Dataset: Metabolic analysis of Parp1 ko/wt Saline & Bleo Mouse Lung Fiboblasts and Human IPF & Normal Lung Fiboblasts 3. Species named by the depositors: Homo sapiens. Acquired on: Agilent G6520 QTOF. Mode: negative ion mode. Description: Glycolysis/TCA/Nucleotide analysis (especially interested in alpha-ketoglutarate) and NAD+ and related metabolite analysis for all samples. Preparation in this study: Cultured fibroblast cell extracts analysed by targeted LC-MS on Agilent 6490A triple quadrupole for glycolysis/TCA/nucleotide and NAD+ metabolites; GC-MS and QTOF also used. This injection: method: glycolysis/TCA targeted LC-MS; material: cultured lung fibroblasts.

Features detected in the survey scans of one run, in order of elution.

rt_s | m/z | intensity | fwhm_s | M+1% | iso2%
1124 | 755.986 | 9.0e2 | 16 | - | -
1124 | 129.091 | 6.2e2 | 27 | - | -
1124 | 909.059 | 4.7e2 | 8 | - | -
1125 | 332.917 | 7.4e2 | 11 | - | -
1125 | 241.217 | 7.1e2 | 36 | - | -
1126 | 257.923 | 7.6e2 | 13 | - | -
1126 | 292.890 | 7.3e2 | 32 | - | -
1126 | 260.916 | 5.3e2 | 11 | - | -
1126 | 325.019 | 4.7e2 | 11 | - | -
1127 | 896.021 | 1.0e3 | 6 | - | -
1127 | 305.026 | 7.7e2 | 9 | - | -
1127 | 259.916 | 7.6e2 | 8 | - | -
1127 | 939.999 | 6.2e2 | 10 | - | -
1127 | 1080.015 | 5.5e2 | 11 | - | -
1127 | 276.933 | 5.0e2 | 25 | - | -
1128 | 287.910 | 8.0e2 | 17 | - | -
1128 | 310.903 | 6.2e2 | 13 | - | -
1129 | 273.884 | 1.2e3 | 17 | - | -
1129 | 274.879 | 7.2e2 | 11 | - | -
1130 | 116.967 | 9.7e2 | 42 | - | -
1130 | 155.946 | 7.3e2 | 45 | - | -
1130 | 335.901 | 6.5e2 | 39 | - | -
1131 | 214.912 | 7.4e2 | 14 | - | -
1131 | 209.936 | 6.4e2 | 9 | - | -
1131 | 311.905 | 5.0e2 | 20 | - | -
1132 | 234.924 | 1.2e3 | 9 | - | -
1132 | 171.104 | 8.4e2 | 8 | - | -
1132 | 1005.008 | 5.3e2 | 11 | - | -
1133 | 234.921 | 1.2e3 | 32 | - | -
1133 | 487.283 | 1.2e3 | 107 | - | -
1133 | 281.247 | 6.9e2 | 69 | - | -
1133 | 489.283 | 5.5e2 | 15 | - | -
1134 | 519.037 | 9.3e2 | 18 | - | -
1134 | 380.900 | 6.1e2 | 11 | - | -
1134 | 313.907 | 5.8e2 | 9 | - | -
1135 | 827.983 | 1.1e3 | 18 | - | -
1135 | 121.030 | 8.5e2 | 33 | - | -
1135 | 229.011 | 7.9e2 | 31 | - | -
1135 | 299.005 | 7.4e2 | 42 | - | -
1135 | 176.983 | 6.4e2 | 64 | - | -
1135 | 337.895 | 5.5e2 | 10 | - | -
1136 | 235.182 | 6.1e2 | 7 | - | -
1136 | 156.949 | 5.5e2 | 8 | - | -
1138 | 996.288 | 8.4e2 | 11 | - | -
1138 | 299.002 | 8.2e2 | 11 | - | -
1138 | 255.822 | 6.4e2 | 24 | - | -
1139 | 193.052 | 8.5e2 | 11 | - | -
1139 | 360.981 | 7.7e2 | 15 | - | -
1140 | 455.972 | 5.7e2 | 12 | - | -
1141 | 136.889 | 1.0e3 | 29 | - | -
1141 | 152.936 | 6.8e2 | 55 | - | -
1141 | 332.913 | 5.9e2 | 48 | - | -
1141 | 360.974 | 5.3e2 | 10 | - | -
1141 | 96.969 | 4.9e2 | 13 | - | -
1142 | 330.913 | 9.5e2 | 7 | - | -
1142 | 316.973 | 7.6e2 | 12 | - | -
1143 | 129.091 | 5.6e2 | 13 | - | -
1144 | 119.135 | 1.3e3 | 65 | - | -
1145 | 177.039 | 8.9e2 | 21 | - | -
1146 | 152.045 | 1.2e3 | 16 | - | -
1146 | 416.094 | 1.0e3 | 9 | - | -
1146 | 374.969 | 9.1e2 | 36 | - | -
1146 | 89.043 | 7.0e2 | 12 | - | -
1146 | 450.944 | 6.5e2 | 11 | - | -
1146 | 581.960 | 5.8e2 | 37 | - | -
1146 | 235.181 | 5.1e2 | 13 | - | -
1146 | 130.085 | 4.8e2 | 14 | - | -
1147 | 171.102 | 9.6e2 | 46 | - | -
1147 | 245.004 | 7.3e2 | 9 | - | -
1147 | 116.965 | 7.3e2 | 10 | - | -
1147 | 235.177 | 5.8e2 | 14 | - | -
1148 | 199.001 | 5.6e2 | 21 | - | -
1149 | 90.019 | 7.4e2 | 16 | - | -
1149 | 198.954 | 7.3e2 | 23 | - | -
1149 | 332.919 | 5.2e2 | 7 | - | -
1149 | 433.290 | 5.1e2 | 13 | - | -
1150 | 302.011 | 1.2e3 | 20 | - | -
1150 | 1018.095 | 9.2e2 | 9 | - | -
1150 | 261.056 | 7.1e2 | 13 | - | -
1151 | 214.996 | 1.1e3 | 15 | - | -
1152 | 425.087 | 7.4e2 | 9 | - | -
1153 | 176.044 | 8.8e2 | 51 | - | -
1153 | 129.087 | 8.1e2 | 10 | - | -
1153 | 416.099 | 7.4e2 | 24 | - | -
1153 | 112.012 | 5.3e2 | 9 | - | -
1153 | 820.047 | 4.8e2 | 6 | - | -
1154 | 373.972 | 1.3e3 | 36 | - | -
1154 | 806.239 | 7.7e2 | 9 | - | -
1154 | 450.948 | 7.4e2 | 16 | - | -
1154 | 213.003 | 6.3e2 | 20 | - | -
1154 | 802.028 | 5.7e2 | 16 | - | -
1154 | 484.965 | 5.2e2 | 10 | - | -
1154 | 822.006 | 5.2e2 | 9 | - | -
1154 | 753.055 | 5.0e2 | 9 | - | -
1155 | 745.068 | 9.3e2 | 8 | - | -
1155 | 418.103 | 5.1e2 | 18 | - | -
1156 | 755.984 | 9.5e2 | 48 | - | -
1156 | 425.093 | 8.4e2 | 22 | - | -
1156 | 176.046 | 7.6e2 | 22 | - | -
1156 | 820.035 | 4.7e2 | 10 | - | -
1157 | 179.026 | 1.1e3 | 12 | - | -
1157 | 411.074 | 5.0e2 | 29 | - | -
1158 | 241.215 | 7.8e2 | 30 | - | -
1158 | 450.944 | 7.2e2 | 23 | - | -
1159 | 950.041 | 6.9e2 | 13 | - | -
1159 | 208.069 | 6.6e2 | 21 | - | -
1160 | 85.029 | 1.0e3 | 22 | - | -
1161 | 227.201 | 7.5e2 | 54 | - | -
1161 | 115.076 | 7.1e2 | 10 | - | -
1161 | 73.029 | 6.6e2 | 20 | - | -
1162 | 461.004 | 6.2e2 | 17 | - | -
1163 | 383.030 | 9.6e2 | 12 | - | -
1163 | 978.971 | 6.0e2 | 11 | - | -
1164 | 171.137 | 9.4e2 | 50 | - | -
1164 | 116.964 | 6.6e2 | 8 | - | -
1164 | 384.001 | 5.8e2 | 10 | - | -
1165 | 305.023 | 5.6e2 | 16 | - | -
1165 | 242.943 | 5.1e2 | 10 | - | -
1166 | 462.977 | 6.6e2 | 9 | - | -
1166 | 129.090 | 6.3e2 | 23 | - | -
1166 | 235.180 | 5.2e2 | 19 | - | -
1166 | 222.943 | 4.9e2 | 8 | - | -
1167 | 287.963 | 1.1e3 | 18 | - | -
1167 | 285.099 | 9.6e2 | 58 | - | -
1167 | 166.973 | 9.1e2 | 15 | - | -
1167 | 228.943 | 8.1e2 | 9 | - | -
1167 | 299.000 | 6.0e2 | 6 | - | -
1168 | 196.975 | 1.2e3 | 13 | - | -
1168 | 287.960 | 9.7e2 | 13 | - | -
1168 | 445.914 | 4.9e2 | 13 | - | -
1168 | 152.042 | 4.8e2 | 13 | - | -
1169 | 443.915 | 6.1e2 | 16 | - | -
1169 | 348.925 | 5.6e2 | 9 | - | -
1171 | 1063.021 | 7.4e2 | 73 | - | -
1171 | 130.087 | 6.5e2 | 33 | - | -
1172 | 522.887 | 7.9e2 | 16 | - | -
1172 | 806.231 | 7.9e2 | 8 | - | -
1172 | 196.902 | 6.5e2 | 10 | - | -
1172 | 116.926 | 5.1e2 | 8 | - | -
1173 | 984.003 | 1.2e3 | 45 | - | -
1173 | 379.991 | 8.4e2 | 11 | - | -
1174 | 418.915 | 1.1e3 | 15 | - | -
1174 | 310.922 | 8.2e2 | 8 | - | -
1175 | 257.925 | 8.1e2 | 14 | - | -
1175 | 259.918 | 7.1e2 | 20 | - | -
1175 | 635.360 | 4.9e2 | 9 | - | -
1176 | 417.091 | 8.0e2 | 18 | - | -
1176 | 287.908 | 6.8e2 | 9 | - | -
1176 | 489.277 | 6.0e2 | 6 | - | -
1176 | 195.905 | 5.4e2 | 28 | - | -
1176 | 257.820 | 5.3e2 | 16 | - | -
1176 | 116.930 | 5.2e2 | 16 | - | -
1176 | 343.069 | 5.1e2 | 22 | - | -
1177 | 314.902 | 7.8e2 | 11 | - | -
1177 | 260.919 | 6.2e2 | 33 | - | -
1178 | 1007.982 | 5.4e2 | 25 | - | -
1178 | 276.934 | 4.8e2 | 13 | - | -
1179 | 261.060 | 9.1e2 | 28 | - | -
1179 | 581.956 | 5.3e2 | 19 | - | -
1180 | 503.274 | 4.8e2 | 14 | - | -
1181 | 255.821 | 6.2e2 | 16 | - | -
1181 | 1008.002 | 5.7e2 | 9 | - | -
1182 | 193.049 | 8.7e2 | 8 | - | -
1182 | 174.988 | 7.6e2 | 14 | - | -
1182 | 314.905 | 7.5e2 | 13 | - | -
1182 | 940.000 | 6.8e2 | 47 | - | -
1182 | 152.934 | 6.7e2 | 29 | - | -
1183 | 337.896 | 7.7e2 | 24 | - | -
1183 | 117.017 | 7.4e2 | 27 | - | -
1183 | 227.943 | 7.4e2 | 15 | - | -
1183 | 433.295 | 6.5e2 | 27 | - | -
1183 | 276.930 | 5.4e2 | 10 | - | -
1183 | 274.881 | 5.4e2 | 17 | - | -
1183 | 199.167 | 5.2e2 | 9 | - | -
1185 | 272.879 | 8.9e2 | 10 | - | -
1185 | 257.926 | 7.9e2 | 7 | - | -
1185 | 311.909 | 5.4e2 | 12 | - | -
1185 | 176.981 | 5.3e2 | 8 | - | -
1187 | 401.906 | 7.0e2 | 23 | - | -
1188 | 245.952 | 1.2e3 | 21 | - | -
1188 | 332.914 | 6.8e2 | 29 | - | -
1188 | 581.952 | 6.8e2 | 8 | - | -
1188 | 364.884 | 6.3e2 | 14 | - | -
1188 | 121.030 | 5.9e2 | 8 | - | -
1189 | 128.035 | 1.3e3 | 19 | - | -
1189 | 324.931 | 1.0e3 | 18 | - | -
1189 | 478.876 | 9.6e2 | 4 | - | -
1189 | 418.917 | 6.9e2 | 16 | - | -
1189 | 261.056 | 6.8e2 | 10 | - | -
1189 | 402.906 | 5.1e2 | 10 | - | -
1190 | 382.895 | 7.4e2 | 18 | - | -
1190 | 241.219 | 4.8e2 | 10 | - | -
1191 | 299.005 | 7.5e2 | 18 | - | -
1191 | 394.923 | 6.5e2 | 14 | - | -
1191 | 361.032 | 6.0e2 | 6 | - | -
1192 | 376.909 | 8.5e2 | 11 | - | -
1192 | 426.905 | 6.8e2 | 18 | - | -
1192 | 348.923 | 6.1e2 | 18 | - | -
1192 | 134.040 | 5.3e2 | 17 | - | -
1193 | 138.926 | 5.0e2 | 14 | - | -
